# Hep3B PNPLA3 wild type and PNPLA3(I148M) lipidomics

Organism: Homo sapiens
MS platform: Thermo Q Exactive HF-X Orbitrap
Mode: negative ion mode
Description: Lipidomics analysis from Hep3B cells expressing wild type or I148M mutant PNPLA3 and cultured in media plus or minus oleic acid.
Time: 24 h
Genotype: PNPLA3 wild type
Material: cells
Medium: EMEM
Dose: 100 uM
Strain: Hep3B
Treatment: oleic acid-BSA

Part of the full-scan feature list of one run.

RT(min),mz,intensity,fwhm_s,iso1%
8.95,743.595,2.1e5,5,62
8.95,904.600,1.8e5,11,-
8.95,796.589,1.7e5,27,-
8.95,742.632,1.5e5,25,52
8.95,1091.468,1.4e5,13,-
8.95,840.622,1.1e5,18,-
8.95,221.154,9.4e4,11,-
8.95,1153.437,7.7e4,10,-
8.95,205.131,7.7e4,7,-
8.95,210.884,7.2e4,13,-
8.95,204.940,7.0e4,18,-
8.95,761.603,6.2e4,7,-
8.97,811.583,3.4e5,14,53
8.97,552.463,2.7e5,6,-
8.97,787.522,2.7e5,11,-
8.97,1494.053,1.9e5,5,77
8.97,826.395,1.6e5,8,-
8.97,241.996,1.4e5,9,-
8.97,812.728,1.3e5,11,-
8.97,773.642,1.1e5,5,-
8.97,313.238,1.1e5,3,-
8.97,234.929,7.8e4,4,-
9.01,788.526,1.3e5,13,-
9.01,956.559,4.9e4,5,-
9.03,1066.653,5.8e4,6,-
9.04,219.878,9.0e4,132,-
9.06,1354.784,2.1e5,6,74
9.06,842.554,7.8e4,17,-
9.06,316.948,6.9e4,37,-
9.06,758.477,4.8e4,7,-
9.07,275.076,5.4e4,12,-
9.07,858.531,4.9e4,6,-
9.07,758.542,4.9e4,6,-
9.09,224.880,6.4e4,18,-
9.10,771.577,1.2e5,17,-
9.10,210.969,5.0e4,9,-
9.10,430.069,4.9e4,46,-
9.10,800.539,4.6e4,14,-
9.10,348.954,4.4e4,8,-
9.10,368.961,4.0e4,7,-
9.12,718.574,1.0e5,22,-
9.12,264.934,6.7e4,43,-
9.12,882.481,4.1e4,13,-
9.14,869.521,1.8e5,7,56
9.14,804.518,6.4e4,8,-
9.14,691.556,6.1e4,11,-
9.14,314.112,4.5e4,42,-
9.15,761.494,7.8e4,7,54
9.15,242.994,6.4e4,42,-
9.15,825.540,5.8e4,9,-
9.15,312.172,4.5e4,30,-
9.15,387.103,4.0e4,27,-
9.15,926.462,4.0e4,6,-
9.16,704.466,3.8e5,7,57
9.16,790.485,1.5e5,13,-
9.16,783.519,7.7e4,13,-
9.16,767.487,5.4e4,6,-
9.18,858.474,6.9e4,13,51
9.18,1219.691,5.0e4,6,-
9.18,299.259,3.9e4,27,-
9.20,749.599,2.3e5,23,-
9.20,875.508,9.7e4,9,54
9.20,681.615,9.1e4,21,-
9.20,269.212,4.9e4,34,-
9.20,796.634,4.2e4,44,-
9.21,280.983,6.0e4,17,-
9.21,719.573,4.6e4,9,-
9.21,943.446,3.9e4,13,-
9.23,881.477,7.7e4,16,-
9.23,745.920,5.4e4,13,-
9.23,486.997,4.6e4,44,-
9.23,1447.105,4.2e4,3,-
9.23,620.452,4.2e4,6,-
9.24,813.490,2.5e5,15,52
9.24,662.476,1.7e5,11,45
9.24,750.605,1.0e5,13,-
9.24,784.520,6.7e4,15,-
9.24,378.918,5.5e4,26,-
9.24,950.515,5.4e4,9,-
9.24,735.517,4.6e4,6,-
9.24,739.654,4.2e4,7,-
9.24,793.542,4.1e4,16,-
9.24,869.573,4.1e4,15,-
9.26,214.400,1.2e5,8,-
9.26,716.532,9.4e4,6,-
9.26,863.505,9.2e4,8,79
9.26,791.488,7.7e4,13,-
9.26,682.619,6.5e4,17,-
9.26,943.496,6.3e4,14,-
9.26,802.464,6.2e4,6,-
9.26,1011.484,5.2e4,14,-
9.26,297.243,4.4e4,22,-
9.29,898.560,2.0e5,9,-
9.29,775.618,7.4e4,21,-
9.29,743.487,4.2e4,9,-
9.30,657.499,1.4e5,6,32
9.30,744.595,5.2e4,16,-
9.30,359.071,4.3e4,35,-
9.32,634.445,9.5e4,8,-
9.33,210.969,3.9e4,5,-
9.35,810.532,2.4e5,12,51
9.35,559.400,7.4e4,8,51
9.36,1054.653,2.6e5,6,51
9.36,889.522,1.1e5,7,-
9.36,899.565,1.1e5,11,38
9.36,275.076,5.8e4,24,-
9.36,831.504,5.5e4,5,-
9.36,629.443,4.6e4,11,-
9.38,916.533,1.0e5,14,-
9.38,748.616,4.6e4,10,-
9.41,1017.499,5.4e4,16,-
9.42,940.567,2.6e5,6,60
9.42,949.509,9.4e4,7,-
9.42,271.228,4.6e4,41,-
9.44,804.520,3.4e5,7,49
9.44,839.506,2.6e5,8,44
9.44,918.546,1.0e5,8,-
9.44,917.536,7.1e4,9,-
9.44,1086.680,7.0e4,5,-
9.44,1287.742,6.5e4,5,-
9.44,901.475,4.4e4,6,-
9.45,810.504,7.4e4,5,-
9.45,783.586,5.0e4,18,-
9.45,742.584,4.1e4,11,-
9.45,730.467,4.0e4,6,-
9.47,813.540,1.0e5,8,-
9.47,907.493,7.2e4,7,65
9.47,878.472,6.8e4,14,-
9.47,924.576,6.3e4,11,-
9.47,786.531,4.9e4,24,-
9.47,748.138,4.3e4,5,-
9.48,836.546,2.3e5,13,50
9.48,742.549,2.1e5,8,45
9.48,884.488,1.3e5,18,-
9.48,754.506,9.3e4,6,59
9.48,495.479,4.8e4,16,-
9.48,1020.464,4.0e4,14,-
9.50,688.492,3.5e5,16,47
9.50,866.517,8.7e4,13,49
9.50,952.476,7.7e4,17,66
9.50,792.540,6.9e4,14,-
9.50,946.459,6.0e4,14,-
9.50,369.337,4.8e4,7,-
9.50,630.449,4.5e4,15,-
9.50,1014.446,4.4e4,15,-
9.50,694.503,3.9e4,12,-
9.51,1452.024,4.3e4,7,-
9.53,975.523,8.2e4,6,48
9.53,310.931,4.9e4,44,-
9.53,748.886,4.4e4,6,-
9.54,885.492,7.6e4,14,-
9.56,680.467,2.2e5,9,43
9.57,833.534,2.4e5,5,-
9.57,608.451,8.4e4,10,-
9.57,690.501,5.4e4,17,-
9.57,387.103,4.4e4,5,-
9.59,540.463,6.4e4,9,-
9.59,666.493,5.6e4,7,-
9.60,721.551,3.5e5,11,47
9.60,706.466,2.6e5,9,40
9.60,805.535,1.7e5,5,-
9.60,733.504,1.5e5,7,60
9.60,896.467,1.1e5,8,49
9.60,958.437,4.7e4,7,-
9.62,828.480,2.1e5,7,49
9.62,564.403,1.9e5,8,41
9.62,756.482,6.3e4,21,-
9.62,964.455,5.9e4,5,-
9.62,890.451,5.9e4,13,-
9.62,652.456,5.8e4,14,-
9.62,744.520,5.0e4,10,-
9.62,778.465,4.5e4,8,-
9.63,250.964,5.0e4,31,-
9.63,874.484,4.8e4,6,-
9.63,870.522,4.5e4,4,-
9.65,744.596,5.0e4,7,-
9.65,1046.481,4.8e4,5,-
9.69,874.561,2.8e5,10,54
9.69,910.504,1.6e5,10,-
9.69,978.492,7.9e4,9,-
9.69,907.492,4.0e4,5,-
9.71,951.235,1.5e5,6,92
9.71,223.028,5.8e4,16,-
9.71,716.514,4.9e4,5,-
9.71,791.614,4.8e4,5,-
9.71,313.078,4.2e4,5,-
9.72,812.586,9.3e4,32,-
9.72,922.484,6.6e4,5,-
9.72,972.475,5.0e4,9,-
9.72,743.635,4.7e4,14,-
9.74,854.496,1.7e5,6,50
9.74,573.416,1.5e5,8,-
9.74,782.497,6.4e4,19,-
9.74,770.537,4.2e4,13,-
9.74,871.534,4.1e4,6,-
9.75,869.529,1.0e5,23,-
9.75,844.524,8.3e4,11,-
9.75,807.545,4.9e4,7,-
9.77,925.507,3.3e5,6,63
9.77,1084.663,2.6e5,8,63
